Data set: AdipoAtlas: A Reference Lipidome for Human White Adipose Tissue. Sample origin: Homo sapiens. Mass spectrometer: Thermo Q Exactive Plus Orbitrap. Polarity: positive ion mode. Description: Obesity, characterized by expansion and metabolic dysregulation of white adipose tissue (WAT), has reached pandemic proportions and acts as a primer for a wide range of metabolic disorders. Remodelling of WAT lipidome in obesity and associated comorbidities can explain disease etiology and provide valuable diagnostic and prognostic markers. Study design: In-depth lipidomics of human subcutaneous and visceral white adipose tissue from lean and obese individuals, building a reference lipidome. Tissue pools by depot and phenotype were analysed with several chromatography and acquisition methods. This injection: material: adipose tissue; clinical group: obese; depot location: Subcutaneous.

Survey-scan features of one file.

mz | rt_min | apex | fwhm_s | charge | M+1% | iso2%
211.133 | 1.60 | 7.0e5 | 10 | 1 | 24 | -
323.473 | 1.60 | 2.9e5 | 6 | - | - | -
562.388 | 1.62 | 6.6e5 | 15 | 2 | 65 | -
167.093 | 1.62 | 4.3e5 | 7 | - | - | -
544.333 | 1.62 | 3.2e5 | 21 | - | - | -
471.837 | 1.62 | 2.6e5 | 11 | - | - | -
472.810 | 1.62 | 2.5e5 | 13 | - | - | -
164.093 | 1.62 | 2.5e5 | 6 | - | - | -
245.096 | 1.62 | 2.3e5 | 12 | - | - | -
579.373 | 1.63 | 2.6e5 | 22 | - | - | -
746.015 | 1.63 | 2.5e5 | 22 | - | - | -
278.186 | 1.64 | 5.0e5 | 9 | 2 | 45 | -
760.549 | 1.64 | 3.3e5 | 11 | 1 | 47 | -
577.520 | 1.64 | 3.2e5 | 13 | - | - | -
808.065 | 1.64 | 3.0e5 | 20 | - | - | -
214.039 | 1.64 | 2.9e5 | 6 | - | - | -
214.001 | 1.64 | 2.8e5 | 5 | - | - | -
196.028 | 1.64 | 2.6e5 | 5 | - | - | -
787.568 | 1.64 | 2.3e5 | 7 | - | - | -
350.196 | 1.65 | 2.0e6 | 24 | - | - | -
480.335 | 1.65 | 1.9e6 | 10 | 2 | 50 | -
548.372 | 1.65 | 1.4e6 | 15 | 2 | 66 | -
415.254 | 1.65 | 1.1e6 | 10 | 1 | 19 | -
453.210 | 1.65 | 9.2e5 | 11 | 1 | 30 | -
270.218 | 1.65 | 5.9e5 | 12 | - | - | -
887.565 | 1.65 | 4.8e5 | 16 | 1 | 53 | -
427.314 | 1.65 | 3.9e5 | 12 | - | - | -
320.243 | 1.65 | 3.5e5 | 6 | - | - | -
470.852 | 1.65 | 3.4e5 | 12 | - | - | -
430.961 | 1.65 | 3.1e5 | 6 | - | - | -
605.551 | 1.65 | 2.9e5 | 10 | - | - | -
339.290 | 1.65 | 2.7e5 | 7 | - | - | -
300.281 | 1.65 | 2.7e5 | 9 | - | - | -
603.535 | 1.65 | 2.7e5 | 15 | - | - | -
521.257 | 1.65 | 1.6e6 | 20 | - | - | -
744.511 | 1.65 | 1.6e6 | 25 | 2 | 81 | -
627.535 | 1.65 | 1.1e6 | 18 | 1 | 46 | -
794.555 | 1.65 | 7.4e5 | 12 | 2 | 94 | -
520.377 | 1.65 | 5.6e5 | 12 | 2 | 68 | -
491.375 | 1.65 | 5.6e5 | 12 | 2 | 61 | -
460.312 | 1.65 | 4.5e5 | 11 | - | - | -
227.104 | 1.65 | 3.3e5 | 10 | - | - | -
537.231 | 1.65 | 3.1e5 | 19 | - | - | -
227.212 | 1.65 | 3.0e5 | 8 | - | - | -
456.317 | 1.65 | 3.0e5 | 14 | 2 | 66 | -
768.029 | 1.65 | 3.0e5 | 13 | - | - | -
395.316 | 1.65 | 2.4e5 | 6 | - | - | -
463.343 | 1.66 | 1.7e6 | 12 | 2 | 54 | -
506.362 | 1.66 | 1.5e6 | 11 | 2 | 59 | -
758.526 | 1.66 | 9.5e5 | 32 | - | - | -
904.592 | 1.66 | 7.6e5 | 15 | - | - | -
767.527 | 1.66 | 7.3e5 | 20 | - | - | -
499.837 | 1.66 | 5.5e5 | 22 | 2 | 40 | -
809.072 | 1.66 | 3.7e5 | 11 | - | - | -
201.112 | 1.66 | 2.6e5 | 16 | - | - | -
152.057 | 1.67 | 9.1e5 | 13 | - | - | -
431.198 | 1.67 | 3.8e5 | 6 | - | - | -
601.386 | 1.67 | 3.3e5 | 17 | - | - | -
535.865 | 1.67 | 3.2e5 | 4 | - | - | -
330.250 | 1.67 | 3.1e5 | 11 | - | - | -
464.346 | 1.67 | 2.8e5 | 12 | - | - | -
477.359 | 1.67 | 2.3e5 | 10 | - | - | -
367.208 | 1.68 | 7.6e5 | 13 | - | - | -
511.304 | 1.68 | 5.1e5 | 11 | - | - | -
456.335 | 1.68 | 2.7e5 | 12 | - | - | -
470.351 | 1.69 | 6.8e5 | 8 | - | - | -
185.065 | 1.69 | 4.4e5 | 8 | - | - | -
520.341 | 1.69 | 3.3e5 | 16 | - | - | -
279.144 | 1.69 | 3.3e5 | 5 | - | - | -
184.133 | 1.69 | 3.0e5 | 5 | - | - | -
244.227 | 1.69 | 2.5e5 | 20 | - | - | -
473.328 | 1.69 | 2.5e5 | 11 | - | - | -
233.165 | 1.69 | 2.4e5 | 8 | - | - | -
317.100 | 1.70 | 3.7e5 | 6 | - | - | -
199.097 | 1.70 | 3.6e5 | 7 | - | - | -
167.093 | 1.70 | 2.7e5 | 2 | - | - | -
301.126 | 1.71 | 1.2e6 | 6 | 1 | 14 | -
163.083 | 1.71 | 4.6e5 | 9 | - | - | -
218.212 | 1.71 | 3.6e5 | 13 | - | - | -
324.202 | 1.71 | 2.6e5 | 7 | - | - | -
780.539 | 1.72 | 1.2e6 | 24 | - | - | -
532.826 | 1.72 | 5.5e5 | 10 | - | - | -
157.086 | 1.72 | 5.1e5 | 2 | - | - | -
426.270 | 1.72 | 4.6e5 | 6 | - | - | -
434.780 | 1.72 | 3.0e5 | 12 | - | - | -
442.353 | 1.72 | 2.7e5 | 5 | - | - | -
601.887 | 1.72 | 2.3e5 | 9 | - | - | -
153.091 | 1.72 | 4.9e5 | 17 | - | - | -
493.293 | 1.72 | 3.7e5 | 10 | - | - | -
513.352 | 1.72 | 3.5e5 | 12 | 2 | 74 | -
214.095 | 1.72 | 3.1e5 | 17 | - | - | -
636.380 | 1.72 | 2.9e5 | 10 | - | - | -
527.403 | 1.73 | 1.1e6 | 10 | - | - | -
499.336 | 1.73 | 9.6e5 | 26 | - | - | -
214.085 | 1.73 | 3.8e5 | 9 | - | - | -
584.903 | 1.73 | 3.6e5 | 13 | - | - | -
817.571 | 1.73 | 3.3e5 | 17 | - | - | -
300.281 | 1.73 | 2.9e5 | 10 | - | - | -
830.078 | 1.73 | 2.7e5 | 22 | - | - | -
199.133 | 1.73 | 2.6e5 | 12 | - | - | -
